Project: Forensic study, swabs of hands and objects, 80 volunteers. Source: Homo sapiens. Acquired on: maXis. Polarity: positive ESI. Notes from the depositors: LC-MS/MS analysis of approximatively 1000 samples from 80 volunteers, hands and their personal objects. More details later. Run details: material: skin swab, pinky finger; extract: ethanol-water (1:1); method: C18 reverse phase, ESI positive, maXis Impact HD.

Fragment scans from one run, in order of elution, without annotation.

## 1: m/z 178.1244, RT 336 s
91.0487 36
117.9504 33
132.0672 48
135.9237 35
136.0628 27
137.0756 44
156.0637 29
178.1218 100

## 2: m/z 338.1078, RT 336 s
137.0244 26
137.9708 19
167.1124 82
199.0526 75
211.9400 63
242.9915 61
256.0978 83
264.8821 61
270.9667 74
273.8145 100
277.0212 90
285.2202 64
299.1234 87
313.2168 39
317.1731 87
317.2050 56
318.9102 64
319.1339 82
321.2646 65
323.2273 79
325.1673 31

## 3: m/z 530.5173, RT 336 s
95.0097 39
98.9858 42
123.1204 45
135.0929 33
194.9566 51
237.9330 46
249.0622 58
267.1354 33
268.1534 33
285.1699 56
296.9511 42
299.0169 43
299.1200 61
303.0903 47
312.8089 37
329.8188 35
345.9207 44
353.0373 38
359.1781 36
366.9010 50
369.3344 50
377.4625 62
384.8674 37
395.4572 74
411.8876 33
415.3037 44
421.2191 32
427.0242 42
453.3595 100
456.2253 42
492.5889 39
498.4788 57
507.4979 35
509.9964 44
519.4915 40
520.0102 34

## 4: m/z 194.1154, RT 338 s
95.0464 26
97.9854 25
135.0430 27
149.0613 18
161.0546 27
162.0602 20
164.0427 33
169.9483 16
169.9875 16
172.9546 28
174.9814 33
177.0054 27
177.0279 33
194.1133 100

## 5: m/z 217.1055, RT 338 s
97.9933 91
107.0815 92
117.0046 88
118.1122 80
132.0030 97
132.9250 17
140.9897 100
152.1105 85
155.0684 89
157.0360 71
160.9840 100
163.1274 59
176.9697 52
182.1238 89
193.0044 74
194.0470 70
195.9763 77
196.0876 73
196.1405 29
197.0129 68
199.0634 94
203.0179 53
212.1220 89

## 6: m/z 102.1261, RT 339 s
79.0165 77
82.0094 7
87.9905 23
88.0232 100
97.0276 44
99.9650 10
102.1284 46

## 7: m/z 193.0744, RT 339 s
97.9892 31
135.0476 76
157.0258 97
161.0493 100
165.0191 72
168.9570 85
171.0148 88
177.0198 68
177.1017 60

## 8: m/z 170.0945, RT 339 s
88.9571 62
97.0235 59
104.8957 49
104.9690 40
131.0248 100
133.9697 86
143.1029 46
151.9485 40
155.0864 31

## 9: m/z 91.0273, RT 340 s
79.0162 42
83.1456 19
88.0220 100
88.5237 61
89.0227 45

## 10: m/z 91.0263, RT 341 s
78.7057 41
79.0146 78
88.0221 100
88.3543 33

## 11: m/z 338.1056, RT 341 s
140.0704 100
142.8912 56
186.9055 58
187.9996 77
193.0455 76
200.8960 80
234.1573 53
237.2550 83
265.1109 55
273.9090 18
277.0963 42
277.1393 65
277.1790 83
278.1662 56
280.2422 63
296.8884 46
297.0460 44
312.0980 44
316.0684 71
316.9348 49
321.1852 62
331.2126 71
336.2098 54
338.1083 58

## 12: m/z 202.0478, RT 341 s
97.0998 11
97.9905 28
108.0420 52
143.9922 45
156.1327 40
161.9663 37
162.1637 19
172.0588 29
180.0263 30
198.0882 48
202.0466 100

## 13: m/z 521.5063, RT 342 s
82.0219 36
156.0335 31
234.9216 23
245.9497 31
252.8372 25
283.1784 22
314.2053 22
335.7213 35
337.0995 31
349.1921 28
349.9391 24
354.1688 25
355.1497 30
376.1725 24
376.7124 29
419.1803 35
433.9023 43
441.5089 43
442.6584 35
451.2316 26
457.0650 25
461.1071 30
463.0342 22
468.0482 36
480.0761 26
489.5039 29
497.6033 24
497.8517 22
498.4851 100
498.9922 33
499.1095 26
501.4999 34
507.4933 46
518.9756 26
519.2700 22
519.3398 46

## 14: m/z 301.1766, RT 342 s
110.9793 19
125.0932 19
163.9279 7
179.0834 33
188.0815 13
193.2334 25
204.9368 21
211.0778 15
215.0618 21
219.1184 23
236.0533 22
237.9906 23
243.0887 22
245.0620 22
248.7761 6
261.0260 24
268.0809 17
268.1330 24
285.3033 24
299.2085 18
301.1736 100

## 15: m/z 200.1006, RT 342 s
115.9808 77
129.0685 56
132.9936 65
135.1041 47
135.9998 78
158.9675 81
159.9714 55
163.0383 82
163.1424 57
174.0463 55
176.9721 92
177.0858 73
180.9477 82
183.0960 66
186.0898 96
188.9084 32
189.0478 51
189.0984 88
189.1326 48
191.0621 38
197.9205 23
198.1031 100

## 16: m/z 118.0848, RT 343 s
76.0307 12
76.9277 15
95.0307 14
118.0870 100

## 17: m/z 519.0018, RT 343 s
150.9650 43
171.9676 42
193.1257 73
202.1094 84
205.0137 54
221.8013 61
248.9266 53
268.9213 70
276.1971 41
284.1996 76
298.8098 57
299.9379 75
317.1509 44
323.1639 83
333.0350 52
337.0886 58
350.9774 61
376.1801 63
385.0105 44
421.0342 60
435.0874 46
438.6982 61
442.9763 45
449.6621 46
453.0999 41
454.8916 56
470.1407 44
475.0803 52
485.2032 43
493.1567 67
498.4843 73
498.5305 54
499.0145 46
500.7300 59
507.4857 100
507.9846 53

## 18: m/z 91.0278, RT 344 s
79.0182 46
79.5208 59
88.0248 100

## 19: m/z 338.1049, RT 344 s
160.1173 54
162.9190 58
172.9465 54
203.1224 84
205.0279 82
211.1414 84
222.9931 100
223.0673 88
224.1136 64
225.9505 63
235.9372 42
249.1085 51
261.0517 43
267.0209 59
277.1791 78
283.1617 84
293.1361 45
295.2433 51
299.9138 30
307.1625 79
308.1772 93
312.2070 53
313.1701 36
319.1613 54
321.1781 51
331.1946 41

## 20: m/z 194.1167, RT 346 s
135.0211 50
135.0418 44
136.0702 41
149.0442 39
153.9720 34
165.0013 10
171.0202 45
176.0189 24
194.1132 100

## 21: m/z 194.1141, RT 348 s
116.0043 19
153.0655 44
159.0003 26
175.0574 21
177.0118 26
182.1021 6
184.0818 36
191.1143 35
194.1168 100

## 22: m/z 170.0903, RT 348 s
102.0225 100
128.0114 14
131.0589 31
143.0482 53
146.0475 80
152.9573 57
160.0343 77

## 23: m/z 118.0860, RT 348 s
76.3951 13
118.0859 100

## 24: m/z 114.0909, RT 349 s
112.0247 26
114.0914 100

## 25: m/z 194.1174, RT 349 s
95.0482 26
133.9674 21
135.9998 35
149.0587 44
149.1388 34
151.9681 21
169.9399 30
176.9748 27
177.0542 28
189.0424 39
194.1145 100

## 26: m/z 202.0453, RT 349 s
109.0673 25
116.0022 25
131.1591 12
144.0008 37
147.1034 36
150.1382 43
159.9740 41
162.0018 28
163.0028 34
169.1069 41
178.1270 35
180.0157 27
185.1406 33
190.2277 28
202.0466 100

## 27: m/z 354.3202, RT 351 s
95.0812 50
97.1000 40
111.0297 35
113.0433 21
197.0101 52
222.2193 50
247.1017 48
253.9482 33
276.0422 40
279.1574 36
290.9284 40
297.0431 24
308.8724 33
311.0703 19
313.3016 45
314.2761 42
315.1577 46
321.1714 40
331.2708 47
331.3036 100
332.0965 51
339.1616 34
340.3524 29
345.2328 38
352.1892 34
352.2153 40
354.3189 37

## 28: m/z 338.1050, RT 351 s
127.0418 43
170.9578 50
180.0399 59
185.0434 45
198.0242 54
212.9189 40
229.0962 57
257.2662 11
267.2162 33
281.1685 31
283.1152 49
295.0319 66
296.0708 37
299.0919 47
299.1573 53
306.0630 56
307.1524 24
319.2612 20
319.2896 46
321.2462 16
328.1595 23
336.1079 44
338.1029 100

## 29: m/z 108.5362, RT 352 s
96.0128 92
97.0274 71
98.0137 100
99.0943 20

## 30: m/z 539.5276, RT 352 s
150.9716 34
212.9187 23
261.0068 22
269.0062 23
319.9290 21
343.1561 26
356.0157 29
361.1011 25
369.0164 21
371.0966 20
387.0456 24
395.9900 21
398.9862 24
407.0073 24
420.2964 21
442.5205 25
451.4936 22
474.9158 26
475.9214 22
489.5138 24
496.0350 29
498.4873 100
498.6639 24
499.1529 32
499.4766 22
507.4204 29
507.4856 74
507.9689 25
508.4554 24
510.0524 22
510.5014 36
516.4835 32
516.5287 24
519.0573 21
519.4967 23
525.9323 22

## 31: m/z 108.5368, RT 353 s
86.0047 83
87.0046 85
88.0240 100
97.9263 85
99.9848 44

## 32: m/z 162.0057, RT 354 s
102.9685 39
117.9825 62
121.9648 59
125.9975 39
139.9882 61
141.9874 55
162.0095 100

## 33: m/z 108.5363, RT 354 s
78.2744 4
92.1883 10
98.5119 100
105.5156 11
107.0239 42

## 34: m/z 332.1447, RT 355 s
81.0724 58
105.0302 55
107.0835 50
133.0878 53
149.0588 47
159.0302 42
165.1138 47
232.0120 61
249.0618 35
252.0037 37
259.0517 39
262.0551 62
269.9430 40
271.0350 42
272.8412 9
277.6927 38
283.0919 45
284.9512 44
286.8469 45
289.0260 33
289.1434 59
297.2316 41
305.3782 53
309.1171 30
310.9442 44
316.7089 14
317.3142 33
317.9094 35
330.1576 60
330.2443 45
330.3354 100

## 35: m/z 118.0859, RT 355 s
86.5273 18
87.0087 26
96.5152 19
118.0853 100

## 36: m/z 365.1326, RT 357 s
91.0579 41
115.0770 43
173.1191 34
175.0179 29
190.1673 40
195.9927 34
205.2215 21
222.8922 35
224.9655 25
231.0196 32
244.9220 38
262.9469 33
267.9670 23
271.0869 9
275.9394 29
280.8416 29
288.1138 43
292.9524 30
293.1634 23
299.9895 38
300.9095 45
303.1863 28
308.2609 21
318.1500 31
318.1890 33
319.2537 57
325.8298 23
329.1033 37
330.1824 21
339.2234 32
347.1927 20
347.2556 21
353.1631 42
358.9622 26
360.2704 38
365.1287 100

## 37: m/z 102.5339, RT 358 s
79.0165 24
87.8841 5
88.0236 100
88.0668 7
97.0296 24
98.1309 22

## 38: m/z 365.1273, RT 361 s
89.0585 95
186.9956 77
193.0790 58
209.0355 73
222.9014 83
233.9632 55
251.2092 61
258.9270 82
278.8933 52
303.1799 91
318.1044 71
326.0313 100
337.9181 58
341.0314 36
352.1894 91
359.8975 61
363.1670 67
363.2579 58

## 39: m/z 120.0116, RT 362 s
78.9812 49
84.9563 89
91.0562 72
92.0529 72
97.0001 100
101.9464 88
102.9706 79

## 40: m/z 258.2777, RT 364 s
85.0635 25
89.0603 24
96.0198 3
121.0621 15
133.0763 17
149.0443 25
154.0214 21
167.0530 14
170.8851 26
181.0389 19
194.0248 23
202.0390 6
203.1708 22
235.0437 21
236.1452 7
237.1299 14
240.0869 19
244.0923 37
247.0892 20
258.2784 100
